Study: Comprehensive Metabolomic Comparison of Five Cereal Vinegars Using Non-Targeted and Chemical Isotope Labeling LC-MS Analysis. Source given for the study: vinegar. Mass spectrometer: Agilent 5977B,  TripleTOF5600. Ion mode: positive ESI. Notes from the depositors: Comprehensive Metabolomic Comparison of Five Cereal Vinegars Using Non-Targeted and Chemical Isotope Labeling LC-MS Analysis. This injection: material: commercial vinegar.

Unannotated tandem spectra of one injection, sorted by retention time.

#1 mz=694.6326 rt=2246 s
281.252 0.044 | 309.260 0.321 | 309.283 0.580 | 311.279 0.239 | 311.294 0.492 | 694.624 1.000

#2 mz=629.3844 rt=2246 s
133.081 0.018 | 404.127 0.063 | 405.102 0.095 | 405.118 0.189 | 517.249 0.214 | 629.387 1.000

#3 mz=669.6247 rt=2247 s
184.891 0.073 | 255.243 0.086 | 283.255 0.267 | 283.272 0.045 | 284.264 0.228 | 311.264 0.095 | 311.304 0.048 | 312.282 0.074 | 312.301 0.143 | 669.622 1.000

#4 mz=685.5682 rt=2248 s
341.014 0.395 | 341.034 0.211 | 342.020 0.385 | 355.078 0.342 | 429.088 0.621 | 430.078 0.467 | 430.102 0.485 | 668.521 0.365 | 668.561 0.226 | 685.559 1.000

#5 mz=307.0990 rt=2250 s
80.954 0.024 | 82.992 0.266 | 307.096 1.000

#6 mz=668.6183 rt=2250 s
81.072 0.038 | 283.262 0.548 | 283.286 0.023 | 311.292 0.479 | 668.628 1.000

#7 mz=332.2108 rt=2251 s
58.071 0.096 | 91.059 0.765 | 240.259 0.065 | 240.271 0.392 | 332.207 1.000

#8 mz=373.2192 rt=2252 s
73.049 0.300 | 135.002 0.070 | 252.956 0.184 | 252.977 0.160 | 266.996 0.408 | 267.009 0.099 | 268.000 0.198 | 269.005 0.084 | 283.034 0.102 | 373.220 1.000

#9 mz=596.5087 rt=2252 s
89.060 0.214 | 133.086 0.130 | 311.293 0.338 | 312.309 0.097 | 312.329 0.068 | 327.211 0.132 | 579.467 1.000 | 579.493 0.600 | 579.510 0.088 | 596.508 0.684

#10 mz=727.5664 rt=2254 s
163.158 0.295 | 197.071 0.648 | 468.384 1.000

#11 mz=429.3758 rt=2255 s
69.072 0.047 | 79.059 0.050 | 109.098 0.079 | 321.313 0.068 | 338.347 1.000 | 344.221 0.105 | 371.164 0.327 | 411.361 0.115 | 411.381 0.115 | 429.374 0.827

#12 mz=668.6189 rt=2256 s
255.241 0.025 | 283.260 0.310 | 311.268 0.014 | 311.298 0.324 | 668.610 1.000

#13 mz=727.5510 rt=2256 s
197.067 0.174 | 197.082 0.622 | 257.229 0.199 | 531.513 1.000 | 682.481 0.648 | 686.477 0.487 | 727.543 0.334

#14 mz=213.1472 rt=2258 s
152.045 0.055 | 167.063 0.052 | 168.066 0.167 | 169.079 0.100 | 179.063 0.146 | 183.079 0.065 | 195.076 0.062 | 196.088 1.000 | 197.096 0.541 | 211.095 0.315

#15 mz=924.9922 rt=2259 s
198.227 0.278 | 924.989 1.000

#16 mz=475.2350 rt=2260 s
324.123 0.070 | 326.100 0.023 | 340.106 0.024 | 340.127 0.143 | 341.136 0.119 | 355.138 0.609 | 355.161 0.061 | 475.238 1.000

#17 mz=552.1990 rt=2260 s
147.063 0.140 | 202.005 0.055 | 207.035 0.055 | 266.985 0.189 | 281.054 1.000 | 297.088 0.265 | 355.072 0.870 | 371.105 0.222 | 371.117 0.111 | 535.441 0.267

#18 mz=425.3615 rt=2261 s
365.188 0.103 | 365.196 0.515 | 425.357 1.000

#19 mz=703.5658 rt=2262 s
685.540 1.000 | 685.595 1.000

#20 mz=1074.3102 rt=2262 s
267.001 0.355 | 282.056 0.705 | 342.015 0.643 | 355.052 0.463 | 355.068 1.000 | 373.102 0.504 | 429.090 0.360 | 431.083 0.903 | 445.116 0.367 | 1039.287 0.778

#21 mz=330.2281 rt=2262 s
98.985 1.000 | 154.066 0.440

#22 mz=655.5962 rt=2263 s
100.076 0.097 | 282.277 0.070 | 283.257 0.041 | 338.315 0.083 | 356.320 0.049 | 399.364 0.323 | 594.541 0.076 | 637.585 1.000 | 655.588 0.365

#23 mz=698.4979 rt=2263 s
119.084 0.308 | 221.087 0.144 | 239.239 0.200 | 385.302 0.317 | 425.323 0.399 | 501.352 0.163 | 519.372 0.625 | 653.437 0.495 | 677.610 0.252 | 698.498 1.000

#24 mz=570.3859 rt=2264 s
133.088 0.056 | 371.224 0.038 | 458.265 0.188 | 570.387 1.000

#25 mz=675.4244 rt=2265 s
349.244 0.037 | 541.320 0.028 | 675.416 1.000

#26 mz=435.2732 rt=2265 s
165.022 0.096 | 193.013 1.000 | 267.045 0.081 | 305.126 0.087 | 305.142 0.391 | 309.053 0.044 | 327.052 0.135

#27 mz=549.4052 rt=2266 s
71.090 0.045 | 165.021 0.092 | 193.004 0.075 | 193.010 0.274 | 193.019 0.075 | 194.017 0.324 | 195.015 0.125 | 305.140 0.454 | 306.142 1.000 | 307.142 0.548

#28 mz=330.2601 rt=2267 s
70.067 0.261 | 98.987 0.619 | 165.111 1.000

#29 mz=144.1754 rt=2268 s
57.937 1.000 | 58.946 0.146 | 77.042 0.271 | 91.057 0.352 | 98.960 0.177 | 101.035 0.191 | 103.053 0.193 | 115.059 0.153 | 117.069 0.154 | 128.044 0.242

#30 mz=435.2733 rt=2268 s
137.024 0.032 | 165.022 0.035 | 193.015 1.000 | 305.140 0.889

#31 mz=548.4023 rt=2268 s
71.085 0.039 | 165.016 0.056 | 193.012 0.662 | 194.017 0.254 | 305.135 0.655 | 306.140 1.000 | 324.149 0.041

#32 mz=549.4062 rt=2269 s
71.087 0.061 | 165.014 0.051 | 193.014 0.638 | 194.015 0.384 | 195.023 0.159 | 305.137 0.594 | 306.140 1.000 | 306.164 0.043 | 307.147 0.744 | 324.158 0.128

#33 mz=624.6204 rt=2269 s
255.228 1.000 | 283.269 0.051 | 311.279 0.214 | 340.362 0.168

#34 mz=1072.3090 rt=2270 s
281.050 0.240 | 341.020 0.438 | 355.069 0.428 | 371.086 0.199 | 371.104 0.254 | 429.065 0.154 | 429.090 0.244 | 445.130 0.359 | 503.110 0.232 | 1072.301 1.000

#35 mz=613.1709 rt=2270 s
207.031 0.531 | 221.084 0.439 | 223.083 0.331 | 267.000 0.402 | 281.051 0.867 | 282.043 0.351 | 355.069 0.881 | 356.060 0.627 | 357.075 1.000 | 358.079 0.373

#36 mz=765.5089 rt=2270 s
102.130 0.112 | 509.260 0.125 | 509.286 0.125 | 765.502 1.000

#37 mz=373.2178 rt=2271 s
73.050 0.105 | 75.045 0.106 | 207.015 0.059 | 250.986 0.452 | 267.001 0.266 | 269.000 1.000 | 357.072 0.539

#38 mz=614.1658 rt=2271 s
207.029 0.411 | 223.081 0.417 | 268.994 1.000 | 281.058 0.946 | 283.047 0.445 | 283.067 0.336 | 356.072 0.597 | 357.065 0.790 | 357.075 0.472 | 359.077 0.862

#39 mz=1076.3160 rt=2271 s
267.002 0.200 | 355.055 1.000 | 356.067 0.385 | 357.082 0.232 | 358.083 0.232 | 359.074 0.232 | 371.104 0.315 | 373.100 0.158 | 503.097 0.275 | 521.155 0.186

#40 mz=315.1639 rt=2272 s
83.086 1.000

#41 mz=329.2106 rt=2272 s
80.972 0.111 | 98.985 1.000 | 176.989 0.152 | 329.206 0.198

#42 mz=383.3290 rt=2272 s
135.011 0.036 | 365.096 0.118 | 365.320 0.237 | 383.328 1.000

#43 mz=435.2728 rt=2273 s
137.022 0.035 | 151.029 0.037 | 165.016 0.092 | 193.011 0.995 | 305.139 1.000

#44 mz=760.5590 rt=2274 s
147.063 0.311 | 281.058 0.470 | 282.046 0.270 | 311.252 0.435 | 311.267 0.210 | 313.259 0.211 | 313.279 0.228 | 342.017 0.215 | 549.470 0.318 | 549.500 1.000

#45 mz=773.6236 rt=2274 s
207.027 0.271 | 207.037 0.137 | 221.083 0.943 | 222.085 0.409 | 281.053 0.316 | 295.106 0.857 | 296.111 0.308 | 369.129 0.358 | 370.129 0.670 | 773.629 1.000

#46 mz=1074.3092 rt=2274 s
221.085 0.181 | 281.050 0.552 | 341.018 0.375 | 355.061 0.551 | 356.075 0.226 | 371.103 0.378 | 429.103 0.322 | 447.101 0.194 | 1039.250 0.412 | 1074.325 1.000

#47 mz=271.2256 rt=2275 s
115.048 0.189 | 128.062 0.200 | 135.005 1.000 | 185.110 0.360

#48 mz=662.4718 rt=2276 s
255.227 0.055 | 283.252 0.102 | 283.265 0.143 | 405.218 0.016 | 490.332 0.047 | 490.370 0.023 | 660.321 0.027 | 662.474 1.000

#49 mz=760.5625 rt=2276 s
281.051 0.918 | 282.047 0.254 | 283.053 0.254 | 311.255 1.000 | 313.273 0.686 | 343.016 0.350 | 503.096 0.212 | 505.109 0.425 | 549.482 0.842 | 549.501 0.620

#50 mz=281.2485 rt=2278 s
57.075 0.114 | 65.040 0.121 | 121.030 0.215 | 122.033 0.166 | 149.025 0.402 | 150.028 0.847 | 151.031 1.000 | 202.052 0.361 | 203.049 0.402 | 248.987 0.234

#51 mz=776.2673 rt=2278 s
209.026 0.212 | 221.086 0.337 | 223.083 1.000 | 295.105 0.366 | 296.106 0.344 | 297.102 0.413 | 355.066 0.402 | 369.133 0.256 | 371.140 0.257 | 691.524 0.280

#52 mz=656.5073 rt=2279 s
109.102 0.111 | 383.241 1.000 | 467.364 0.978 | 467.383 0.153 | 509.452 0.560 | 638.603 0.815

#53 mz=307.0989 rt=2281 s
71.088 0.833 | 80.952 1.000 | 82.992 0.675 | 90.973 0.353

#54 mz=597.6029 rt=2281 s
293.201 0.065 | 312.313 0.270 | 312.328 0.034 | 340.361 0.106 | 597.600 1.000

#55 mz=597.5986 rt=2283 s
311.300 0.343 | 312.279 0.124 | 312.306 0.128 | 312.321 0.546 | 313.325 1.000 | 340.361 0.043

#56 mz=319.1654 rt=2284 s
55.055 0.042 | 80.949 0.103 | 107.964 0.475 | 213.103 0.167 | 274.117 0.284 | 274.136 0.378 | 319.161 1.000

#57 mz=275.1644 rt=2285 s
70.067 0.168 | 106.092 0.207 | 130.081 0.115 | 201.042 0.997 | 202.052 1.000 | 257.277 0.645

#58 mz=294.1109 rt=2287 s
80.951 0.208 | 91.054 0.161 | 91.061 0.028 | 115.075 0.096 | 294.108 1.000

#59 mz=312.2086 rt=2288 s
57.074 0.409 | 73.031 0.185 | 89.060 0.317 | 90.978 0.217 | 99.046 0.216 | 133.088 1.000 | 176.059 0.446 | 312.211 0.383

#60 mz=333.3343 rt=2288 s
58.069 0.051 | 91.055 0.190 | 98.986 0.187 | 107.964 0.069 | 107.978 0.034 | 164.921 0.085 | 246.232 0.052 | 273.237 0.165 | 305.257 0.058 | 333.333 1.000

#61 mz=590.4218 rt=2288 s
281.296 0.373 | 309.326 0.391 | 590.418 1.000

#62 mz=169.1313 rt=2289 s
115.056 1.000 | 141.072 0.086

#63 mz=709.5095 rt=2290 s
384.164 0.069 | 440.207 0.173 | 495.267 0.158 | 551.334 0.064 | 608.379 0.131 | 608.400 0.266 | 624.666 0.044 | 664.424 0.212 | 664.475 0.402 | 709.519 1.000

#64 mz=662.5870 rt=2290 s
85.098 0.063 | 136.063 0.187 | 255.232 0.164 | 283.265 1.000 | 662.596 0.824

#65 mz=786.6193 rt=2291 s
311.261 0.063 | 339.293 0.051 | 419.315 0.014 | 575.488 0.125 | 699.513 0.018 | 699.535 0.122 | 699.564 0.217 | 712.579 0.135 | 712.622 0.065 | 786.621 1.000

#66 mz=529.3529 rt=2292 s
256.269 0.139 | 313.212 0.308 | 529.347 1.000

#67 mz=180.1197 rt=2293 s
118.056 0.220 | 136.013 0.236 | 137.018 0.316 | 150.045 0.331 | 151.050 0.208 | 152.064 1.000 | 178.066 0.361 | 180.116 0.091

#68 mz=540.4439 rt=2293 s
256.261 0.711 | 282.052 0.186 | 283.049 0.934 | 284.062 0.748 | 311.304 0.588 | 330.971 0.606 | 343.022 0.617 | 507.114 1.000

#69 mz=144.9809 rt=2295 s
50.019 0.094 | 51.028 0.095 | 57.937 0.101 | 62.931 1.000 | 77.038 0.117 | 91.057 0.191 | 115.050 0.143 | 142.067 0.106 | 143.063 0.053 | 143.074 0.212

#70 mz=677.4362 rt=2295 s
421.356 0.015 | 677.431 1.000

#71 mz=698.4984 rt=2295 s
119.086 0.308 | 385.282 0.030 | 385.303 0.039 | 519.357 0.037 | 519.385 0.057 | 653.438 0.773 | 698.498 1.000

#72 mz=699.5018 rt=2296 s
91.052 0.059 | 119.085 0.448 | 120.089 0.139 | 135.080 0.054 | 240.237 0.036 | 385.291 0.061 | 386.288 0.061 | 520.373 0.088 | 654.405 0.207 | 654.443 1.000

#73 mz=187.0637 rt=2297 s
59.932 0.812 | 60.940 0.380 | 60.944 0.581 | 100.956 1.000 | 101.965 0.155 | 116.952 0.250 | 117.957 0.334 | 118.970 0.392 | 158.100 0.193 | 159.075 0.194

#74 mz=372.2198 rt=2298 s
73.051 0.157 | 74.047 0.128 | 101.063 0.142 | 250.964 0.179 | 251.969 0.425 | 267.001 0.288 | 267.999 1.000 | 282.060 0.181 | 355.118 0.152 | 356.079 0.436

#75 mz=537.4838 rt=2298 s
147.063 0.206 | 148.067 0.130 | 281.051 0.679 | 282.053 1.000 | 282.277 0.091 | 327.965 0.312 | 342.017 0.214 | 416.038 0.232 | 504.110 0.333 | 520.138 0.301

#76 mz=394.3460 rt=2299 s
107.968 0.013 | 134.098 0.105 | 250.164 0.034 | 251.157 0.034 | 251.169 0.060 | 252.170 0.054 | 322.250 0.046 | 323.252 0.202 | 323.271 0.038 | 394.341 1.000

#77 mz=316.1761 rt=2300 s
184.884 0.040 | 209.010 0.086 | 238.155 0.137 | 316.180 1.000

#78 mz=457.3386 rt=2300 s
120.967 0.192 | 212.237 0.160 | 233.086 0.028 | 314.055 0.097 | 345.206 0.136 | 345.219 0.102 | 457.338 1.000

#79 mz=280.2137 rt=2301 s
57.076 0.050 | 65.040 0.077 | 93.033 0.068 | 122.033 0.123 | 149.022 1.000 | 150.028 0.854 | 171.028 0.050 | 172.039 0.105 | 201.043 0.297 | 202.048 0.435

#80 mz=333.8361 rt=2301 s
58.068 0.242 | 80.948 0.858 | 247.220 1.000

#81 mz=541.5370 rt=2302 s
149.062 0.046 | 284.272 0.126 | 284.302 0.147 | 285.289 0.105 | 311.293 0.198 | 312.289 0.198 | 541.535 1.000

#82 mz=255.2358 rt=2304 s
67.060 0.336 | 73.030 0.175 | 79.057 0.365 | 95.085 1.000

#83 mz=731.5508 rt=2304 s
335.882 0.041 | 393.830 0.029 | 409.876 0.045 | 461.327 0.064 | 471.320 0.064 | 475.335 0.040 | 646.617 0.019 | 685.750 0.039 | 729.230 0.060 | 731.544 1.000

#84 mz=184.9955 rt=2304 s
57.938 0.698 | 58.945 0.281 | 74.939 0.074 | 84.945 0.046 | 85.942 0.089 | 98.961 1.000 | 99.969 0.130 | 102.934 0.045 | 114.957 0.151 | 126.968 0.147

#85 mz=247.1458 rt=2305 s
66.036 0.059 | 83.063 0.038 | 109.065 0.038 | 124.087 1.000 | 148.088 0.154 | 165.112 0.114

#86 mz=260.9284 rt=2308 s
57.938 0.180 | 107.970 0.445 | 132.093 0.204 | 132.987 0.307 | 134.974 0.669 | 162.979 0.509 | 174.006 0.195 | 175.997 1.000 | 176.032 0.196 | 243.141 0.323

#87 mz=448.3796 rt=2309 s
58.077 0.048 | 71.086 0.100 | 149.024 0.577 | 150.021 0.039 | 150.032 0.029 | 327.979 0.086 | 448.375 1.000

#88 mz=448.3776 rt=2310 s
85.098 0.144 | 89.055 0.147 | 149.025 1.000 | 150.028 0.194

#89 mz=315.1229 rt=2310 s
149.058 0.881 | 192.004 1.000

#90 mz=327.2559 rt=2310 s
98.984 1.000 | 152.064 0.449 | 153.070 0.185 | 168.061 0.194 | 174.017 0.146 | 215.025 0.556 | 228.108 0.083 | 233.031 0.117 | 251.037 0.131 | 251.052 0.226

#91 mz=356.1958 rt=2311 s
91.061 0.103 | 135.003 1.000 | 177.106 0.429 | 229.035 0.488 | 251.957 0.342

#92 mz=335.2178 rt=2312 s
80.950 0.665 | 121.026 0.068 | 133.982 0.285 | 149.024 1.000 | 151.006 0.151 | 335.218 0.451

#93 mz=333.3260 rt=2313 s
59.071 0.039 | 80.949 0.091 | 91.054 0.394 | 92.056 0.048 | 98.977 0.100 | 241.276 0.548 | 248.074 0.079 | 248.093 0.317 | 273.228 1.000 | 287.253 0.171

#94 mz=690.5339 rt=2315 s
690.172 0.039 | 690.368 0.039 | 690.417 0.118 | 690.441 0.304 | 690.504 1.000 | 690.537 0.792 | 690.587 0.265 | 690.600 0.079 | 690.627 0.183 | 690.658 0.039

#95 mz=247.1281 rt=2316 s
66.033 0.088 | 83.062 0.066 | 107.063 0.112 | 124.087 1.000 | 148.084 0.079 | 148.092 0.035

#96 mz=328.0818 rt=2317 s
98.985 1.000 | 152.060 0.695 | 153.065 0.608 | 169.062 0.376 | 184.978 0.983 | 207.032 0.874 | 216.027 0.553 | 221.070 0.387 | 221.087 0.688 | 228.094 0.437

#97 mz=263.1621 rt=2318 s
77.041 0.658 | 109.061 0.782 | 113.061 0.598 | 135.006 0.435 | 136.972 0.219 | 177.998 1.000

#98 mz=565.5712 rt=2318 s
133.984 0.043 | 282.282 0.413 | 310.300 0.711 | 310.322 0.198 | 327.340 0.241 | 565.569 1.000

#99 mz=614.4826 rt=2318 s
133.086 0.393 | 223.083 0.424 | 269.004 0.382 | 281.061 0.380 | 283.048 0.286 | 285.045 0.383 | 357.060 0.332 | 359.058 0.430 | 402.991 0.455 | 415.254 1.000

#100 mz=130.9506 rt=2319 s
50.019 0.116 | 51.025 0.253 | 52.028 0.036 | 63.023 0.040 | 75.024 0.109 | 77.039 1.000 | 78.037 0.245 | 103.053 0.359 | 104.055 0.129 | 129.043 0.057

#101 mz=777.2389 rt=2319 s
223.085 0.158 | 266.999 0.173 | 267.987 0.173 | 281.050 0.178 | 281.063 0.111 | 282.038 0.134 | 341.025 0.196 | 355.073 0.375 | 356.070 1.000 | 371.105 0.204

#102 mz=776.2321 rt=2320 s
207.047 0.177 | 223.061 0.234 | 267.002 0.334 | 281.051 0.434 | 297.076 0.235 | 341.022 0.214 | 355.068 1.000 | 371.102 0.445 | 429.074 0.169 | 445.119 0.158

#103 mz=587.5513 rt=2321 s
587.453 0.235 | 587.496 0.351 | 587.517 0.402 | 587.550 1.000 | 587.590 0.052

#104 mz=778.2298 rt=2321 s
281.050 0.685 | 283.038 0.282 | 342.028 0.527 | 343.017 0.499 | 355.064 0.324 | 356.070 0.605 | 357.066 0.927 | 371.098 0.614 | 373.095 1.000 | 505.096 0.812

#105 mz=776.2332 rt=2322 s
207.030 0.340 | 223.072 0.428 | 266.995 0.407 | 281.050 1.000 | 341.022 0.437 | 355.071 0.892 | 371.085 0.408 | 429.083 0.645 | 445.125 0.683 | 741.179 0.475

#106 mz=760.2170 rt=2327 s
147.065 0.088 | 281.046 0.233 | 281.063 0.110 | 283.046 0.123 | 283.060 0.087 | 341.013 0.109 | 355.066 0.169 | 429.092 0.171 | 505.105 0.235 | 760.220 1.000

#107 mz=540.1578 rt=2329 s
149.065 0.135 | 174.019 0.037 | 269.011 0.091 | 283.044 0.798 | 285.024 0.328 | 285.044 0.047 | 328.959 0.151 | 330.970 0.101 | 419.048 0.170 | 507.097 1.000

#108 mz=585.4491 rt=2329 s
585.422 0.054 | 585.449 1.000 | 585.486 0.167 | 585.499 0.274 | 585.534 0.108

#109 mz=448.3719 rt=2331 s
57.074 0.323 | 71.087 0.090 | 72.092 0.121 | 149.023 1.000 | 150.027 0.327 | 157.009 0.089

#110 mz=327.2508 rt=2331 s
77.040 0.168 | 98.985 1.000 | 151.050 0.182 | 152.062 0.491 | 168.060 0.216 | 174.015 0.263 | 174.993 0.209 | 215.025 0.423 | 251.045 0.296 | 327.251 0.574

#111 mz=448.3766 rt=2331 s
85.102 0.023 | 149.026 0.510 | 150.028 0.030 | 448.377 1.000

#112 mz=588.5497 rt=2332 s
107.969 0.042 | 184.894 0.014 | 588.549 1.000

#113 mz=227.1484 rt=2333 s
55.057 0.061 | 77.038 0.072 | 79.054 0.146 | 90.973 0.156 | 90.985 0.234 | 97.065 0.081 | 107.065 0.339 | 114.089 0.175 | 184.101 1.000

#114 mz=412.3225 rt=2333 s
91.053 0.093 | 230.259 0.049 | 412.317 1.000

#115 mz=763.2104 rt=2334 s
147.068 0.116 | 209.015 0.277 | 283.051 0.483 | 284.051 1.000 | 284.061 0.484

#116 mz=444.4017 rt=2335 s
93.070 0.140 | 121.094 0.043 | 139.111 0.194 | 175.013 0.192 | 185.118 1.000 | 199.173 0.109 | 283.258 0.033 | 297.246 0.067 | 403.088 0.350

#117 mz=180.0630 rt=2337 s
77.042 0.585 | 109.054 0.144 | 127.053 0.276 | 134.059 0.320 | 135.079 0.321 | 150.045 0.571 | 151.058 0.695 | 151.094 0.170 | 152.059 1.000 | 153.072 0.683

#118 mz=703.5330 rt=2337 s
703.381 0.044 | 703.436 0.259 | 703.473 0.102 | 703.515 0.547 | 703.555 1.000 | 703.583 0.255
